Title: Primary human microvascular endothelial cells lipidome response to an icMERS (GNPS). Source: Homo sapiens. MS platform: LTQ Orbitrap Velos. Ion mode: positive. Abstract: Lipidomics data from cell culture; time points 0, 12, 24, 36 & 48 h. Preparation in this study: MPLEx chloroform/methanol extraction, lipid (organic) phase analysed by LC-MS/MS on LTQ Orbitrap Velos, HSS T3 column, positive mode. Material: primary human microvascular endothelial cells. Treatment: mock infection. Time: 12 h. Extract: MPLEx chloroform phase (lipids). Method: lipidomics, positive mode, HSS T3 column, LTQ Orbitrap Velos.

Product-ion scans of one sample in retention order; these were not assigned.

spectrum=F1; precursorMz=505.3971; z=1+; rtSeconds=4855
# m/z	Int.
217.066	105
235.115	111
305.370	114
348.253	94
349.324	156
363.383	93
445.409	88
487.350	999
488.393	580
490.812	159

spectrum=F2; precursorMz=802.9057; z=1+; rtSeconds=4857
# m/z	Int.
802.907	999
803.137	7
803.202	8
803.270	8
803.339	7

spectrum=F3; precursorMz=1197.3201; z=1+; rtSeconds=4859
# m/z	Int.
842.263	208
909.157	98
914.141	84
916.939	80
928.295	83
1077.351	84
1153.611	113
1171.427	130
1179.070	373
1180.405	999

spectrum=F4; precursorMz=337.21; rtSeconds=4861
# m/z	Int.
123.093	375
149.187	666
222.003	491
225.246	376
235.266	414
263.240	591
266.148	552
277.323	523
301.339	741
320.324	999

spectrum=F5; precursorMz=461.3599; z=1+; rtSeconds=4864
# m/z	Int.
99.112	406
141.144	795
149.035	118
155.153	571
289.128	999
303.139	821
307.157	366
321.237	349
403.375	46
443.488	42

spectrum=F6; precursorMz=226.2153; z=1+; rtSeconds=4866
# m/z	Int.
164.183	209
167.189	175
180.208	999
185.074	321
186.043	302
193.227	530
194.139	143
208.156	856
209.149	602
226.215	845

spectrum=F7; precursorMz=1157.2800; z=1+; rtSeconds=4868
# m/z	Int.
765.274	336
948.280	494
995.972	390
997.039	343
1095.055	264
1099.324	533
1102.406	321
1115.336	321
1139.194	218
1140.271	999

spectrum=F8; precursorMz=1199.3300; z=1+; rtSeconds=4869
# m/z	Int.
398.655	61
484.505	86
586.544	133
778.123	86
879.464	116
1027.891	175
1155.469	117
1181.155	123
1182.356	211
1199.312	999

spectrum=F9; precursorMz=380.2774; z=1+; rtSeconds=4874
# m/z	Int.
188.141	108
236.195	85
308.028	122
317.240	82
320.387	391
321.250	324
338.318	95
344.378	136
362.376	999
363.395	791

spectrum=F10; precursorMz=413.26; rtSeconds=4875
# m/z	Int.
255.026	66
301.185	999
302.228	123
329.266	43
353.221	53
354.084	49
372.045	40
395.361	320
396.363	95
397.308	76

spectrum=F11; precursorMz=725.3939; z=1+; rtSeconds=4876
# m/z	Int.
340.009	250
351.407	949
364.316	460
365.329	253
580.695	127
608.792	999
627.659	192
666.529	208
707.771	395
708.527	500

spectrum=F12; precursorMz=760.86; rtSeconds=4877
# m/z	Int.
124.999	7
184.073	419
760.859	999

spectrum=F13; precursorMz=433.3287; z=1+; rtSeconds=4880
# m/z	Int.
99.103	209
127.089	736
141.069	801
149.071	232
275.113	972
289.143	999
293.226	379
307.171	285
322.941	71
416.371	86

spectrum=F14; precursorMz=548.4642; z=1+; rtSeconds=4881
# m/z	Int.
211.267	189
313.297	156
348.361	205
408.765	165
490.394	999
505.477	179
528.469	170
530.451	655
531.459	898
540.376	185

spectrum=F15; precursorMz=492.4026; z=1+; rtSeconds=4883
# m/z	Int.
380.455	130
432.374	92
434.297	146
435.214	112
436.228	155
447.365	999
460.270	123
474.407	430
475.285	155
483.999	135

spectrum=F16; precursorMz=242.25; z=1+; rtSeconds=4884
# m/z	Int.
125.080	54
143.177	572
157.169	72
181.120	77
182.094	802
183.010	274
184.100	999
196.251	407
224.195	219
225.059	96

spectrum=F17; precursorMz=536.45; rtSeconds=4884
# m/z	Int.
149.044	201
281.050	408
299.060	251
302.907	224
320.917	209
322.912	119
358.841	280
415.036	175
417.855	999
476.868	528

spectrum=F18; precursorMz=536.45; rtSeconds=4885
# m/z	Int.
281.086	319
475.900	130
476.810	112
477.826	65
503.059	466
504.083	135
518.504	346
519.241	999
520.132	309
527.468	49

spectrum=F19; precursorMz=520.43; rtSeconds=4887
# m/z	Int.
264.313	211
280.323	56
461.442	59
462.390	75
483.089	43
490.532	64
502.504	999
503.374	657
504.464	95
511.798	110

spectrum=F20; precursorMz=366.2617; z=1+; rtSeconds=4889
# m/z	Int.
240.093	207
306.118	357
307.013	403
309.073	984
310.063	254
322.312	440
331.305	382
340.161	430
348.400	999
349.363	895

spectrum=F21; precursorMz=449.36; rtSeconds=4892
# m/z	Int.
99.135	267
100.135	179
141.088	932
149.110	101
289.158	420
290.158	999
291.217	906
308.240	308
309.218	422
431.393	77

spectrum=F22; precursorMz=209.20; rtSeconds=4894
# m/z	Int.
149.043	999
153.162	11
167.012	479
182.134	84
190.121	24
191.065	789
206.224	22

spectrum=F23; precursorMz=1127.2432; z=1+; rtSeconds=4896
# m/z	Int.
309.310	108
498.463	61
739.909	61
791.810	78
801.851	114
860.043	110
867.690	64
1097.500	66
1109.475	806
1110.339	999

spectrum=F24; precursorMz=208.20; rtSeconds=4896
# m/z	Int.
100.111	999
117.069	181
152.142	204
182.190	508

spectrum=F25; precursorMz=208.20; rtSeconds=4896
# m/z	Int.
96.000	132
116.103	103
124.976	57
149.061	999
149.964	96
152.111	278
153.036	81
167.208	234
168.166	60
180.220	262

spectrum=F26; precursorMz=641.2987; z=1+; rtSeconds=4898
# m/z	Int.
340.073	272
511.051	33
524.703	140
541.194	61
581.677	51
583.332	53
605.620	36
606.709	73
623.668	364
624.370	999

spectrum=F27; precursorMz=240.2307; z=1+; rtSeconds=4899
# m/z	Int.
136.172	176
152.123	183
168.213	255
179.233	257
180.207	840
181.086	693
182.082	999
194.107	644
222.188	521
223.137	298

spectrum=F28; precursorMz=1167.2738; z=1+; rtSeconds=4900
# m/z	Int.
502.662	153
843.722	132
900.727	188
966.046	156
969.257	175
1105.610	129
1121.286	124
1150.334	384
1151.411	999
1152.129	193

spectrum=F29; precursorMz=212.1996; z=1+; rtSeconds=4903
# m/z	Int.
58.052	342
123.138	225
124.056	134
141.181	999
152.161	682
169.100	125
179.203	436
180.162	123
194.187	560
195.166	830

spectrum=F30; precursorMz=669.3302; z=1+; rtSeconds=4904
# m/z	Int.
277.282	42
283.291	25
295.279	678
340.068	251
552.637	260
595.496	27
607.030	21
611.396	72
650.441	112
652.161	999

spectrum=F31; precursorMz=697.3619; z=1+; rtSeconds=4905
# m/z	Int.
305.382	168
311.384	69
340.006	364
552.796	67
566.715	81
580.732	200
640.349	103
678.542	120
679.369	239
680.412	999

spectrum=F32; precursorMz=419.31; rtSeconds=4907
# m/z	Int.
115.970	36
128.924	31
149.022	262
190.135	43
217.184	37
229.046	30
263.899	39
337.394	35
342.227	37
360.837	999

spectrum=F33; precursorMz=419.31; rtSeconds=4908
# m/z	Int.
71.105	102
141.186	290
149.097	255
261.076	218
275.160	999
289.243	262
293.243	446
361.003	101
363.324	135
401.394	134

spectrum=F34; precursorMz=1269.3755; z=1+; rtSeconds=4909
# m/z	Int.
584.699	16
780.101	19
884.121	17
980.028	40
1061.384	17
1174.995	16
1216.411	62
1236.919	12
1251.114	20
1252.450	999

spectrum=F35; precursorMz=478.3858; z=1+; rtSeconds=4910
# m/z	Int.
102.127	176
167.993	319
176.056	53
246.789	43
263.900	82
304.903	252
305.320	48
322.913	200
360.837	337
419.850	999

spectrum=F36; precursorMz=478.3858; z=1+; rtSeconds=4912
# m/z	Int.
235.160	93
293.286	120
418.219	186
419.306	199
433.407	98
437.141	143
443.931	92
446.389	116
460.394	999
461.428	459

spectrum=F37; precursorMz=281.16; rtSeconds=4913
# m/z	Int.
149.023	668
150.026	828
151.027	999
246.035	155
281.161	350

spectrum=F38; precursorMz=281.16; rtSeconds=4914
# m/z	Int.
149.107	75
150.106	131
151.050	205
179.213	32
183.045	22
205.126	224
206.098	447
207.115	999
221.150	33
245.260	25

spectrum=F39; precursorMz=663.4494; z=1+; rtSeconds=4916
# m/z	Int.
551.314	136
607.379	999
646.741	75

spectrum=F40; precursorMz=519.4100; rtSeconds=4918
# m/z	Int.
253.153	206
278.333	144
330.310	132
357.334	231
407.378	164
460.216	262
461.376	462
501.516	708
502.521	999
503.381	212

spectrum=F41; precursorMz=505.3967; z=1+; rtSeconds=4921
# m/z	Int.
174.110	208
197.136	203
309.272	270
445.478	479
447.307	299
470.013	259
477.399	215
487.404	999
488.415	802
496.914	319

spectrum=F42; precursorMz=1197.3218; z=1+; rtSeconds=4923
# m/z	Int.
563.894	211
662.808	264
823.823	225
829.806	181
843.107	289
1090.289	187
1161.650	312
1178.812	211
1179.707	999
1180.498	445

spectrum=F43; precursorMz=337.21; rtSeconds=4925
# m/z	Int.
175.177	200
178.997	224
225.197	247
263.167	268
279.334	192
291.267	719
294.951	426
308.334	189
308.986	381
319.249	999

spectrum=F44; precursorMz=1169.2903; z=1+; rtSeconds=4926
# m/z	Int.
412.491	254
806.932	314
861.035	563
949.688	207
1034.301	187
1092.786	162
1110.199	256
1142.396	445
1152.591	999
1153.594	299

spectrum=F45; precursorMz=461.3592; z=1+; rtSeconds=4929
# m/z	Int.
85.098	356
99.068	481
141.099	864
148.988	80
155.134	592
289.059	999
303.174	832
307.222	406
321.149	313
461.361	44

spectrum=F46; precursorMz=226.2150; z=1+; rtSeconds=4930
# m/z	Int.
86.094	373
141.179	191
166.168	455
170.188	61
180.216	645
185.013	301
186.016	116
194.196	75
208.249	999
209.231	913

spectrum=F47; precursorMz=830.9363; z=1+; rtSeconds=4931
# m/z	Int.
184.073	11
830.938	999

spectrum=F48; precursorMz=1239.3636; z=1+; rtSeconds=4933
# m/z	Int.
634.870	495
778.005	376
947.167	261
982.027	440
1065.792	483
1120.360	369
1192.541	219
1204.446	198
1222.345	869
1223.309	999

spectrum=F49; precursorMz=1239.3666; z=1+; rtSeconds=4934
# m/z	Int.
419.491	512
549.218	494
809.747	804
1151.710	999
1155.109	508
1162.298	519
1186.533	728
1204.784	616
1221.505	996
1222.343	740

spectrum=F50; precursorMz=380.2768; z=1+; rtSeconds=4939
# m/z	Int.
89.127	148
239.301	227
252.209	146
265.266	123
295.203	149
320.313	366
322.276	193
324.353	292
336.293	154
362.130	999

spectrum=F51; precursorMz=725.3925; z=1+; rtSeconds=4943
# m/z	Int.
339.952	265
351.299	876
364.279	281
365.252	129
608.841	999
627.737	348
666.693	379
706.824	136
707.841	462
708.558	765

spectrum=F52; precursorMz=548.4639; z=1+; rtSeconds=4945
# m/z	Int.
178.980	344
309.054	203
418.062	195
473.148	213
483.506	238
489.343	427
490.430	490
491.321	215
530.375	665
531.470	999

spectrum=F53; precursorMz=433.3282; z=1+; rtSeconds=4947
# m/z	Int.
127.114	738
141.163	823
149.039	250
275.132	999
289.185	993
293.308	262
307.242	279
320.964	51
415.435	81
416.264	68

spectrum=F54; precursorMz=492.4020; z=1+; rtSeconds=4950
# m/z	Int.
309.371	174
432.369	222
434.341	303
436.419	259
447.474	999
461.344	216
474.545	525
475.450	293
476.324	252
484.177	160

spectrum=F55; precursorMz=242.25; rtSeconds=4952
# m/z	Int.
101.110	393
130.142	56
143.130	424
181.994	999
183.106	213
184.092	928
196.181	321
200.051	168
224.172	192
225.146	94

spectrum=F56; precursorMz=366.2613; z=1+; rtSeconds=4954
# m/z	Int.
156.082	118
274.304	119
306.234	330
307.341	129
309.181	463
331.401	311
339.270	144
340.117	206
348.411	679
349.358	999

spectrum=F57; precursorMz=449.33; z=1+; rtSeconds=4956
# m/z	Int.
141.143	893
142.160	696
289.185	428
290.191	578
291.140	999
307.361	113
308.294	436
309.258	418
393.102	58
431.381	223

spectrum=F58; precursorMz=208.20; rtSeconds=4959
# m/z	Int.
100.111	999

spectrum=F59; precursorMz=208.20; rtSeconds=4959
# m/z	Int.
139.148	230
147.109	54
149.157	999
167.161	205
168.031	125
172.174	102
180.229	643
182.234	531
189.944	255
191.226	412

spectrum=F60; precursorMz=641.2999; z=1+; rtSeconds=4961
# m/z	Int.
267.256	657
283.288	80
340.129	335
497.254	39
524.695	83
556.530	41
583.391	42
622.864	194
623.849	515
624.454	999

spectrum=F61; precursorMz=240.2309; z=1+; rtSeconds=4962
# m/z	Int.
141.149	334
164.062	306
169.091	550
180.186	892
181.147	999
182.010	943
194.230	539
198.204	146
222.102	512
223.130	529

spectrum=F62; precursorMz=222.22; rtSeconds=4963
# m/z	Int.
99.093	137
152.088	126
162.003	250
163.088	304
180.203	233
181.074	194
181.916	999
204.179	197
205.064	270
207.108	295

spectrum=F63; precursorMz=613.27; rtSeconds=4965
# m/z	Int.
239.136	330
340.081	61
356.163	95
357.150	112
358.143	58
553.527	63
557.421	74
571.442	89
594.820	117
596.187	999

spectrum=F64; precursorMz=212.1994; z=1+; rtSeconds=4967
# m/z	Int.
123.122	280
126.128	254
137.126	204
138.164	246
140.091	122
141.184	999
153.159	133
155.167	465
166.181	563
171.110	129

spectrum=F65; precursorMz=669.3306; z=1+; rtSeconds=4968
# m/z	Int.
277.296	65
295.343	999
311.365	51
340.051	270
538.679	66
539.360	61
552.683	246
609.804	78
651.780	635
652.398	873

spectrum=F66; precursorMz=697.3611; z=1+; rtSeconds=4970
# m/z	Int.
305.321	238
311.318	110
323.263	999
340.055	405
552.850	115
580.711	357
599.732	113
678.744	152
679.826	694
680.492	725

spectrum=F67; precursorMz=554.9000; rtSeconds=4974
# m/z	Int.
270.293	121
296.684	70
354.379	100
470.459	93
494.424	86
495.422	69
497.362	118
536.723	332
537.827	999
546.974	69

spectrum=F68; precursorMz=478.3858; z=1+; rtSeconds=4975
# m/z	Int.
102.127	92
167.993	202
180.998	48
205.069	44
235.196	49
263.899	85
304.902	267
322.912	235
360.836	290
419.850	999

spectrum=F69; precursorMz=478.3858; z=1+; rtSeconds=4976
# m/z	Int.
344.785	66
376.344	98
420.421	150
421.208	134
423.284	68
437.206	66
447.371	115
448.426	67
460.312	999
461.357	446

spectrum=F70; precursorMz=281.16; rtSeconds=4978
# m/z	Int.
149.023	681
150.026	999
151.027	891

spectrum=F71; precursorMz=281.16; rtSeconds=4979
# m/z	Int.
148.981	92
150.058	172
151.079	187
161.073	25
205.100	231
206.084	456
207.082	999
235.200	24
263.282	171
264.315	76

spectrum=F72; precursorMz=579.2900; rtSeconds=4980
# m/z	Int.
239.221	14
301.142	999
519.471	21
520.585	19
521.418	15
560.646	36
561.628	68
562.754	435
563.430	22
571.395	44

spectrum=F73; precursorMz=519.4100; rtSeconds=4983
# m/z	Int.
137.115	200
295.014	167
330.113	274
369.237	219
434.383	147
461.981	229
483.465	237
492.851	300
501.398	999
502.551	444

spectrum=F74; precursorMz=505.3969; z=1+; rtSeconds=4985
# m/z	Int.
343.269	103
349.655	122
373.446	98
411.460	118
446.444	118
467.322	115
487.558	999
488.440	481
489.808	159
496.993	131

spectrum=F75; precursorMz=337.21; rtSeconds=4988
# m/z	Int.
137.011	102
165.014	183
179.198	77
182.202	70
211.189	86
212.240	108
287.243	80
302.349	101
319.324	999
320.295	598

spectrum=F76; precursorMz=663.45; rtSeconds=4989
# m/z	Int.
551.379	125
607.456	999
646.851	67

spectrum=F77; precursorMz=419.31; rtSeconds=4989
# m/z	Int.
116.984	34
149.022	274
158.846	33
186.106	37
243.754	36
260.732	34
272.206	37
274.146	36
360.837	999
373.411	42

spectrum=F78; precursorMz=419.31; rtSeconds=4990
# m/z	Int.
113.096	189
127.090	594
141.156	188
149.090	190
261.090	235
275.199	999
279.213	91
289.178	237
293.173	283
402.315	166

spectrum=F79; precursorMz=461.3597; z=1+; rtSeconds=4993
# m/z	Int.
83.083	59
85.095	415
99.098	520
141.108	845
149.042	126
155.097	679
289.079	999
303.155	775
307.131	389
321.178	408

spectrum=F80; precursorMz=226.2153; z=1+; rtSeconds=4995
# m/z	Int.
58.084	185
72.007	372
140.081	142
152.197	405
166.126	431
168.150	221
180.190	725
192.128	145
208.195	999
209.176	700

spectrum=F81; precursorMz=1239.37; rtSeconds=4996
# m/z	Int.
503.593	570
652.481	477
714.699	570
819.891	487
1101.634	428
1167.369	420
1202.496	405
1203.584	388
1221.170	941
1222.331	999

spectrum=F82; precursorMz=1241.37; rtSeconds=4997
# m/z	Int.
326.265	250
572.783	416
959.270	501
1040.110	250
1159.477	255
1183.865	286
1206.465	302
1223.160	785
1224.582	999
1232.034	299

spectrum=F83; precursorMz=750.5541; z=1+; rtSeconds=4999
# m/z	Int.
361.231	159
364.282	717
387.215	205
390.233	999
562.665	124
609.618	128
626.525	133
690.645	142
732.717	453
733.707	195

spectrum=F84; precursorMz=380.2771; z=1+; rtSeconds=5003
# m/z	Int.
136.087	301
165.204	255
268.099	389
295.199	655
308.049	230
321.261	999
322.349	372
338.261	286
350.388	242
363.268	518

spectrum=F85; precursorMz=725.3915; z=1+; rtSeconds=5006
# m/z	Int.
340.017	146
351.298	918
364.176	284
365.290	284
608.758	999
627.600	106
666.595	393
706.729	141
707.746	428
708.542	432

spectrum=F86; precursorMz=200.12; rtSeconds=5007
# m/z	Int.
71.009	147
140.066	999
142.049	334
154.103	328
155.169	170
159.057	313
159.967	172
182.111	827
183.038	591
183.874	81

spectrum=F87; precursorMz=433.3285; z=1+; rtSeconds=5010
# m/z	Int.
99.094	166
127.134	708
141.162	750
149.063	223
275.156	999
289.146	926
293.195	240
307.214	360
323.020	89
416.379	116

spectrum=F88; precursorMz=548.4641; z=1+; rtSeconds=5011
# m/z	Int.
305.316	222
379.371	150
420.476	129
475.291	244
488.454	223
490.401	372
491.300	315
530.593	675
531.646	999
540.161	210

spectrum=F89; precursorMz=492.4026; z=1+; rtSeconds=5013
# m/z	Int.
380.917	166
405.134	291
407.273	169
432.159	188
433.481	247
434.361	349
447.419	999
474.664	337
475.321	446
484.316	408

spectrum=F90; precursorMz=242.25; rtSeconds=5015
# m/z	Int.
86.124	51
127.105	36
156.130	79
182.040	638
183.072	277
184.207	999
196.241	354
200.168	60
224.244	142
225.220	83

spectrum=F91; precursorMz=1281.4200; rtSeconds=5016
# m/z	Int.
442.230	401
876.663	264
1029.130	259
1037.700	344
1045.051	195
1082.128	220
1096.229	306
1245.375	350
1263.525	462
1264.508	999

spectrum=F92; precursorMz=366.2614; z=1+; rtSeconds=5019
# m/z	Int.
88.104	195
122.111	198
293.249	191
305.909	332
309.049	808
311.192	146
321.787	249
331.407	179
348.323	764
349.385	999

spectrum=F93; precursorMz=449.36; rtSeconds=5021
# m/z	Int.
85.105	420
86.114	120
99.089	261
141.101	722
142.138	718
289.195	354
290.187	921
291.146	999
308.251	190
309.250	248

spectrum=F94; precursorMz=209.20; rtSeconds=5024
# m/z	Int.
149.015	999
167.035	627
168.144	18
182.187	66
190.029	44
191.085	882

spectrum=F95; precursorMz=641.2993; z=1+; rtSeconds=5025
# m/z	Int.
267.210	414
284.273	30
340.037	147
524.644	28
580.333	29
581.793	24
583.488	35
585.657	26
622.850	98
624.180	999

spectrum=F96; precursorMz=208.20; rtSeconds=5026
# m/z	Int.
207.196	5
208.169	293
208.205	999

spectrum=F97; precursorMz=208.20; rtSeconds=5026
# m/z	Int.
100.138	280
139.128	123
149.066	500
166.195	402
167.110	187
180.192	536
180.943	109
182.177	999
190.090	501
191.105	640

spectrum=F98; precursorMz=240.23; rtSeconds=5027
# m/z	Int.
141.123	233
154.153	246
168.124	171
169.136	319
180.163	538
181.140	578
182.092	999
194.217	447
222.148	303
223.246	452

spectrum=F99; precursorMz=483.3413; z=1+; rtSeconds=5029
# m/z	Int.
301.296	167
329.335	530
343.226	195
399.444	175
423.315	396
424.439	337
449.167	263
465.497	999
466.517	852
467.465	169

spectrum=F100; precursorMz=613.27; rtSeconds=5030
# m/z	Int.
239.255	318
340.069	156
355.120	83
356.172	109
528.255	99
554.407	97
555.346	90
595.501	282
596.270	999
604.359	155

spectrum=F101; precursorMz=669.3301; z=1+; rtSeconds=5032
# m/z	Int.
283.336	59
295.311	919
312.323	45
340.009	289
538.701	53
552.699	173
609.633	41
633.579	43
651.032	185
652.242	999

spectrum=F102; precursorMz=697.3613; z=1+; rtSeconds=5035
# m/z	Int.
305.380	92
323.326	907
340.103	263
573.537	82
580.806	257
599.511	78
638.631	79
678.755	165
679.622	255
680.461	999

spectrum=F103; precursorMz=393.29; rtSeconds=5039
# m/z	Int.
149.042	850
150.028	534
151.090	545
169.036	224
263.128	204
279.017	169
280.247	431
281.219	886
375.354	707
376.200	999

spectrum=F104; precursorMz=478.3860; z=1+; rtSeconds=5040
# m/z	Int.
98.089	44
167.993	196
263.901	82
304.902	196
317.148	42
318.243	43
322.913	237
360.054	45
360.837	351
419.850	999

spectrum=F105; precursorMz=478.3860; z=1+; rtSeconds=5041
# m/z	Int.
393.192	167
418.311	216
419.351	343
420.307	355
432.331	114
433.358	232
443.315	150
460.360	763
461.324	999
469.863	130

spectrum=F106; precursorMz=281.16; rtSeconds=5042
# m/z	Int.
149.023	465
150.026	999
151.027	693
221.859	99
239.098	109
263.120	111
277.320	124

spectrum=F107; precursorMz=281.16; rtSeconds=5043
# m/z	Int.
149.032	95
149.989	153
151.114	210
205.089	296
206.060	407
207.142	999
239.161	45
245.231	35
263.244	137
264.223	81

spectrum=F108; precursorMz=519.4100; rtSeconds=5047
# m/z	Int.
281.142	100
355.206	99
435.350	109
459.493	192
478.240	184
483.331	246
485.590	150
501.370	689
502.528	999
507.719	137

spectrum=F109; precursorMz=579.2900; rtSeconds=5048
# m/z	Int.
239.301	30
296.372	25
301.101	999
519.390	22
543.421	18
561.440	31
562.571	180
563.459	14
570.791	47
571.460	17

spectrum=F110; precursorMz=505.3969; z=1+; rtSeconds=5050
# m/z	Int.
265.206	366
379.382	178
446.990	450
463.811	172
469.282	213
487.656	999
488.523	186
489.124	194
492.013	128
497.455	542

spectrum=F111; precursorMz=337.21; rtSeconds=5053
# m/z	Int.
119.088	203
123.144	187
180.998	235
199.119	167
277.093	223
279.125	326
295.207	531
301.318	288
319.267	999
320.326	342

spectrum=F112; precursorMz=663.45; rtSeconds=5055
# m/z	Int.
439.202	35
495.263	650
551.326	999
607.388	594
663.448	130

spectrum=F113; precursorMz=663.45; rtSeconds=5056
# m/z	Int.
551.374	159
607.398	999
608.480	11
646.726	52

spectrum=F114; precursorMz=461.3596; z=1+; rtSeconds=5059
# m/z	Int.
85.098	385
99.116	444
113.135	79
141.104	884
149.098	96
155.119	646
289.114	999
303.122	888
307.235	484
321.216	313

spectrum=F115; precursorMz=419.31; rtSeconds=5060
# m/z	Int.
93.095	35
106.886	34
122.135	35
149.023	292
173.857	34
218.154	35
233.123	35
323.377	34
349.047	35
360.837	999

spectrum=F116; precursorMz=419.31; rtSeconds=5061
# m/z	Int.
127.084	767
149.064	263
261.182	384
275.090	999
289.211	413
293.280	371
360.939	159
401.403	224
402.392	168
419.312	409

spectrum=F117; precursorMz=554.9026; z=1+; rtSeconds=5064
# m/z	Int.
296.747	59
313.220	39
355.349	42
470.547	124
494.328	46
495.350	51
497.531	42
536.723	237
537.934	999
538.560	51

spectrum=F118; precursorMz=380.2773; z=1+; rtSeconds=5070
# m/z	Int.
195.018	181
278.272	197
317.131	232
319.326	261
321.254	774
322.271	412
324.224	449
335.102	278
362.391	999
363.273	822
